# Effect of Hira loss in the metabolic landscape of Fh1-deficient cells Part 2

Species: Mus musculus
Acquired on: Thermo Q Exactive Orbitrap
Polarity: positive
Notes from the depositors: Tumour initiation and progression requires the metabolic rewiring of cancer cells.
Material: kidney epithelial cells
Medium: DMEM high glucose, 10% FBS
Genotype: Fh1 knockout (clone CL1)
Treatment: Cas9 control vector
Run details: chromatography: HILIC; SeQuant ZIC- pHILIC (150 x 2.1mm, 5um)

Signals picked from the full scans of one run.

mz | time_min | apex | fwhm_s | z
659.747 | 13.79 | 4.0e5 | 21 | -
779.245 | 13.79 | 2.5e5 | 24 | -
715.226 | 13.79 | 1.9e5 | 9 | -
212.058 | 13.79 | 1.3e5 | 14 | -
857.570 | 13.82 | 3.4e5 | 13 | -
767.180 | 13.82 | 1.8e5 | 14 | -
466.013 | 13.82 | 1.6e5 | 20 | -
835.153 | 13.82 | 1.2e5 | 16 | -
606.084 | 13.84 | 2.1e5 | 9 | -
604.921 | 13.84 | 1.1e5 | 16 | -
132.077 | 13.86 | 3.1e5 | 5 | -
179.128 | 13.88 | 6.4e5 | 15 | 2
709.799 | 13.90 | 1.3e5 | 10 | -
617.697 | 13.90 | 1.1e5 | 13 | -
254.033 | 13.92 | 1.3e5 | 16 | -
240.925 | 13.96 | 1.2e5 | 29 | -
98.984 | 14.01 | 7.3e5 | 13 | -
372.035 | 14.05 | 4.2e5 | 13 | -
618.449 | 14.05 | 1.7e5 | 10 | -
659.979 | 14.05 | 1.7e5 | 13 | -
137.064 | 14.07 | 2.5e5 | 16 | -
306.075 | 14.07 | 1.2e5 | 24 | -
464.081 | 14.09 | 8.6e5 | 9 | -
780.065 | 14.09 | 1.8e5 | 15 | -
340.063 | 14.09 | 1.2e5 | 13 | -
243.158 | 14.11 | 5.6e5 | 13 | 2
137.065 | 14.11 | 4.9e5 | 6 | -
137.085 | 14.11 | 1.3e5 | 15 | -
151.096 | 14.13 | 2.1e5 | 374 | -
706.368 | 14.13 | 1.3e5 | 24 | -
137.079 | 14.13 | 1.3e5 | 10 | -
295.059 | 14.13 | 1.2e5 | 6 | -
137.076 | 14.15 | 5.7e5 | 15 | -
793.545 | 14.15 | 2.9e5 | 5 | -
174.124 | 14.15 | 1.5e5 | 16 | -
103.131 | 14.15 | 1.4e5 | 181 | -
127.087 | 14.15 | 1.3e5 | 324 | -
202.180 | 14.15 | 1.3e5 | 354 | -
98.984 | 14.17 | 7.3e5 | 9 | -
635.189 | 14.17 | 7.1e5 | 9 | 1
830.945 | 14.17 | 3.7e5 | 5 | -
884.681 | 14.17 | 2.9e5 | 6 | -
111.055 | 14.17 | 2.2e5 | 373 | -
566.043 | 14.17 | 2.1e5 | 9 | -
755.756 | 14.17 | 1.8e5 | 16 | -
468.066 | 14.17 | 1.7e5 | 10 | -
657.170 | 14.17 | 1.3e5 | 5 | -
483.991 | 14.19 | 9.4e5 | 25 | 1
706.082 | 14.19 | 2.4e5 | 19 | -
881.828 | 14.19 | 1.6e5 | 15 | -
830.779 | 14.19 | 1.2e5 | 10 | -
252.003 | 14.19 | 1.1e5 | 93 | -
138.068 | 14.22 | 6.8e5 | 14 | -
793.494 | 14.22 | 2.3e5 | 39 | -
506.296 | 14.22 | 1.6e5 | 93 | -
212.181 | 14.22 | 1.4e5 | 33 | -
94.065 | 14.22 | 1.3e5 | 24 | -
275.258 | 14.22 | 1.2e5 | 138 | -
137.114 | 14.24 | 2.3e5 | 11 | -
737.951 | 14.24 | 1.3e5 | 9 | -
342.202 | 14.26 | 2.2e5 | 89 | -
505.975 | 14.26 | 2.0e5 | 20 | -
137.054 | 14.26 | 1.7e5 | 9 | -
73.065 | 14.26 | 1.1e5 | 175 | -
212.063 | 14.28 | 1.4e5 | 5 | -
835.362 | 14.30 | 1.9e5 | 20 | -
857.269 | 14.30 | 1.4e5 | 10 | -
100.039 | 14.30 | 1.4e5 | 319 | -
618.073 | 14.32 | 2.1e5 | 9 | -
401.247 | 14.32 | 1.1e5 | 92 | -
714.560 | 14.34 | 4.7e5 | 5 | -
793.397 | 14.34 | 1.4e5 | 13 | -
831.364 | 14.34 | 1.1e5 | 13 | -
98.984 | 14.36 | 7.7e5 | 11 | -
250.038 | 14.36 | 7.5e5 | 10 | -
133.097 | 14.36 | 6.0e5 | 16 | -
116.071 | 14.36 | 4.4e5 | 19 | -
186.124 | 14.36 | 3.9e5 | 15 | -
755.854 | 14.36 | 1.6e5 | 13 | -
212.179 | 14.36 | 1.4e5 | 38 | -
115.087 | 14.36 | 1.1e5 | 24 | -
835.414 | 14.38 | 1.1e5 | 19 | -
603.023 | 14.40 | 9.1e5 | 10 | 1
405.009 | 14.40 | 8.6e5 | 10 | 1
255.097 | 14.40 | 6.7e5 | 16 | 1
422.036 | 14.40 | 4.2e5 | 10 | -
581.041 | 14.40 | 3.3e5 | 10 | -
625.005 | 14.40 | 2.6e5 | 10 | -
714.391 | 14.40 | 1.7e5 | 9 | -
793.545 | 14.40 | 1.4e5 | 14 | -
659.745 | 14.40 | 1.1e5 | 9 | -
706.224 | 14.43 | 1.2e5 | 6 | -
300.201 | 14.43 | 1.1e5 | 80 | -
144.102 | 14.45 | 7.1e5 | 14 | -
793.745 | 14.45 | 2.0e5 | 6 | -
810.116 | 14.45 | 1.8e5 | 15 | -
705.939 | 14.45 | 1.5e5 | 6 | -
835.207 | 14.47 | 1.5e5 | 11 | -
189.135 | 14.47 | 1.5e5 | 10 | -
372.216 | 14.49 | 1.8e5 | 14 | -
779.881 | 14.49 | 1.1e5 | 14 | -
188.139 | 14.51 | 9.9e5 | 13 | 1
835.259 | 14.51 | 2.0e5 | 28 | -
715.060 | 14.51 | 1.5e5 | 9 | -
212.062 | 14.51 | 1.2e5 | 13 | -
116.107 | 14.51 | 1.1e5 | 114 | -
341.003 | 14.53 | 1.6e5 | 46 | -
322.993 | 14.55 | 1.7e5 | 37 | -
430.071 | 14.55 | 1.1e5 | 32 | -
362.985 | 14.57 | 2.1e5 | 27 | -
793.595 | 14.57 | 1.7e5 | 40 | -
440.097 | 14.57 | 1.6e5 | 13 | -
384.967 | 14.59 | 1.1e5 | 55 | -
98.984 | 14.66 | 7.0e5 | 15 | -
216.632 | 14.66 | 4.5e5 | 14 | 2
432.256 | 14.66 | 1.2e5 | 11 | -
831.447 | 14.66 | 1.1e5 | 22 | -
477.063 | 14.68 | 2.1e5 | 10 | -
251.175 | 14.68 | 1.1e5 | 81 | -
455.081 | 14.70 | 9.8e5 | 10 | 1
523.998 | 14.74 | 7.6e5 | 34 | 1
183.078 | 14.74 | 1.8e5 | 378 | -
706.225 | 14.74 | 1.4e5 | 8 | -
183.975 | 14.79 | 1.1e5 | 53 | -
545.981 | 14.83 | 1.9e5 | 33 | -
831.363 | 14.83 | 1.6e5 | 8 | -
191.128 | 14.85 | 1.4e5 | 362 | -
98.984 | 14.87 | 7.3e5 | 25 | -
262.907 | 14.87 | 3.0e5 | 43 | -
240.925 | 14.87 | 1.2e5 | 55 | -
767.105 | 14.93 | 1.3e5 | 11 | -
261.121 | 14.96 | 1.3e5 | 41 | -
128.953 | 15.02 | 1.1e5 | 41 | -
325.161 | 15.04 | 1.1e5 | 11 | -
164.930 | 15.06 | 2.1e5 | 46 | -
793.443 | 15.08 | 1.6e5 | 10 | -
212.125 | 15.08 | 1.5e5 | 8 | -
218.984 | 15.08 | 1.2e5 | 52 | -
146.165 | 15.13 | 4.5e5 | 9 | -
315.158 | 15.15 | 8.1e5 | 70 | -
212.059 | 15.15 | 1.1e5 | 9 | -
382.200 | 15.17 | 2.2e5 | 30 | -
212.125 | 15.17 | 1.7e5 | 10 | -
618.324 | 15.17 | 1.5e5 | 13 | -
705.938 | 15.17 | 1.2e5 | 38 | -
708.945 | 15.17 | 1.2e5 | 5 | -
767.181 | 15.19 | 2.2e5 | 17 | -
188.139 | 15.19 | 2.0e5 | 11 | -
212.180 | 15.21 | 1.7e5 | 19 | -
129.102 | 15.23 | 7.9e5 | 14 | 1
212.106 | 15.23 | 7.5e5 | 67 | -
340.190 | 15.23 | 5.3e5 | 14 | -
289.053 | 15.23 | 3.1e5 | 18 | -
270.148 | 15.23 | 2.8e5 | 42 | -
831.197 | 15.23 | 2.7e5 | 18 | -
212.064 | 15.23 | 2.3e5 | 17 | -
387.030 | 15.23 | 2.1e5 | 20 | -
617.696 | 15.23 | 1.5e5 | 16 | -
357.253 | 15.23 | 1.3e5 | 13 | -
112.076 | 15.23 | 1.3e5 | 24 | -
212.133 | 15.23 | 1.2e5 | 24 | -
191.103 | 15.23 | 1.2e5 | 9 | -
84.081 | 15.25 | 6.1e5 | 13 | -
129.139 | 15.25 | 4.4e5 | 14 | -
293.218 | 15.25 | 4.4e5 | 9 | -
830.945 | 15.25 | 3.9e5 | 9 | -
708.802 | 15.25 | 2.3e5 | 6 | -
399.144 | 15.25 | 2.1e5 | 25 | -
569.288 | 15.25 | 1.7e5 | 11 | -
509.090 | 15.25 | 1.2e5 | 15 | -
191.077 | 15.27 | 3.9e5 | 15 | -
212.081 | 15.27 | 3.1e5 | 33 | -
188.176 | 15.27 | 1.4e5 | 52 | -
125.107 | 15.27 | 1.1e5 | 154 | -
203.223 | 15.30 | 2.4e5 | 10 | -
831.279 | 15.30 | 1.8e5 | 19 | -
112.112 | 15.30 | 1.2e5 | 17 | -
130.081 | 15.30 | 1.1e5 | 10 | -
212.087 | 15.32 | 6.1e5 | 88 | -
128.071 | 15.32 | 2.3e5 | 130 | -
212.011 | 15.32 | 1.9e5 | 27 | -
117.091 | 15.32 | 1.7e5 | 156 | -
212.178 | 15.34 | 2.0e5 | 18 | -
445.165 | 15.36 | 3.0e5 | 32 | -
212.075 | 15.38 | 1.9e5 | 17 | -
763.633 | 15.42 | 1.3e5 | 16 | -
98.984 | 15.44 | 7.4e5 | 19 | -
212.077 | 15.44 | 2.7e5 | 10 | -
252.163 | 15.46 | 4.5e5 | 14 | -
425.214 | 15.46 | 1.6e5 | 18 | -
763.554 | 15.46 | 1.5e5 | 20 | -
212.112 | 15.49 | 2.4e5 | 39 | -
212.127 | 15.51 | 2.0e5 | 34 | -
244.140 | 15.51 | 1.9e5 | 15 | -
129.066 | 15.51 | 1.1e5 | 278 | -
313.175 | 15.53 | 2.5e5 | 315 | -
763.244 | 15.53 | 1.3e5 | 11 | -
252.665 | 15.53 | 1.2e5 | 13 | -
763.170 | 15.55 | 1.2e5 | 32 | -
218.984 | 15.55 | 1.2e5 | 113 | -
